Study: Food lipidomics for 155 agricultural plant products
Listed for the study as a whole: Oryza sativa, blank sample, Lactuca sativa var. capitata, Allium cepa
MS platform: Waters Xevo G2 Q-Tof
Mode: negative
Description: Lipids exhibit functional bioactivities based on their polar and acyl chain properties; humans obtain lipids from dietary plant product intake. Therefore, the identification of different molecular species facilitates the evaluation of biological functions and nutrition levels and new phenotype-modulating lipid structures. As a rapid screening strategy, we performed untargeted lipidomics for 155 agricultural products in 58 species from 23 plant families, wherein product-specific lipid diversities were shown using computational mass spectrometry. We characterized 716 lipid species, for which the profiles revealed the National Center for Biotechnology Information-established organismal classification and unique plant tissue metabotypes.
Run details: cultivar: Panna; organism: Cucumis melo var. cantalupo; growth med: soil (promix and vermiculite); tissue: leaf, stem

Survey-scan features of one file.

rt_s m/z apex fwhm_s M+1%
190 832.5317 6.3e2 4 -
190 745.4957 4.0e2 4 -
190 322.7122 3.9e2 2 -
190 123.0597 1.9e2 4 -
190 109.0425 7.3e2 3 -
190 849.5253 2.5e2 9 -
191 816.5315 3.0e2 6 -
191 219.8498 2.6e2 5 -
191 197.8083 6.1e2 4 -
191 180.8380 5.2e2 5 -
191 695.4638 2.8e2 13 -
192 885.5597 2.6e2 6 -
192 697.4466 2.5e2 5 -
193 936.4436 5.1e2 4 -
193 888.5922 3.1e2 5 -
193 938.4163 5.6e2 3 -
193 905.4630 3.8e2 5 -
194 789.4799 3.6e2 5 -
196 906.6199 2.0e2 7 -
197 907.5379 4.9e2 4 -
197 944.5088 4.6e2 3 -
197 536.3709 3.0e2 3 -
198 636.4127 5.2e2 4 -
198 906.6037 3.4e2 8 -
198 144.8829 2.6e2 7 -
199 195.8097 7.4e2 5 -
199 101.9320 3.6e2 3 -
199 255.8210 3.1e2 3 -
199 884.5543 2.6e2 3 -
199 804.4730 4.1e2 4 -
199 199.8028 3.6e2 4 -
199 693.4513 3.4e2 7 -
199 834.4613 3.0e2 2 -
199 219.8450 3.3e2 8 -
199 634.4369 3.1e2 5 -
199 783.5348 2.6e2 3 -
199 107.0250 2.6e2 4 -
199 124.0504 2.4e2 5 -
200 767.4870 6.3e2 4 -
200 322.7178 3.2e2 12 -
200 121.0404 2.1e2 7 -
200 197.8082 6.4e2 6 -
200 830.5388 4.8e2 3 -
200 199.8089 4.4e2 4 -
200 142.8816 2.5e2 4 -
200 665.4202 6.9e2 4 44
200 794.5006 6.4e2 4 56
200 691.4426 3.5e2 4 -
201 180.8425 5.0e2 11 -
201 299.2049 2.1e2 4 -
202 739.4580 5.8e2 5 -
202 1187.8576 4.4e2 4 -
202 912.5832 2.7e2 8 -
202 182.8385 2.1e2 5 -
203 180.8390 6.0e2 11 -
203 843.5201 4.2e2 6 -
203 922.5903 2.7e2 6 -
203 787.4975 2.5e2 5 -
204 984.5561 6.1e2 5 -
205 123.0559 2.4e2 13 -
206 886.5778 5.6e2 7 -
206 101.9363 3.1e2 4 -
207 1070.5584 3.1e2 2 -
207 144.8831 2.3e2 3 -
207 636.4531 5.3e2 3 -
207 979.5579 4.9e2 2 -
207 219.8449 4.5e2 2 -
207 727.4541 4.1e2 2 -
207 924.4887 3.0e2 5 -
207 947.5372 6.6e2 2 -
207 195.8078 6.5e2 4 -
207 1069.5425 4.3e2 3 -
207 695.4685 3.6e2 2 -
207 736.4835 3.6e2 3 -
207 980.5787 2.0e2 2 -
208 691.4336 4.6e2 9 -
208 693.4550 3.5e2 2 -
208 299.2003 2.8e2 6 -
208 810.5293 2.5e2 2 -
208 771.5218 2.4e2 2 -
208 669.4511 6.5e2 10 -
208 904.5912 5.1e2 3 -
208 684.5080 4.9e2 3 -
208 910.5737 2.6e2 3 -
208 671.4718 7.3e2 6 -
208 693.4415 4.9e2 3 -
208 852.5620 2.4e2 3 -
208 299.2072 2.3e2 3 -
208 257.8176 2.0e2 2 -
208 148.0514 2.0e2 2 -
209 715.4566 2.5e2 3 -
209 888.5990 6.4e2 10 -
210 106.0414 4.0e2 4 -
211 863.5811 5.2e2 9 -
211 956.4277 2.1e2 5 -
217 322.7131 2.1e2 22 -
219 887.3632 2.6e2 11 -
219 144.8814 2.2e2 13 -
222 765.5152 6.7e2 6 -
222 670.4591 3.5e2 5 -
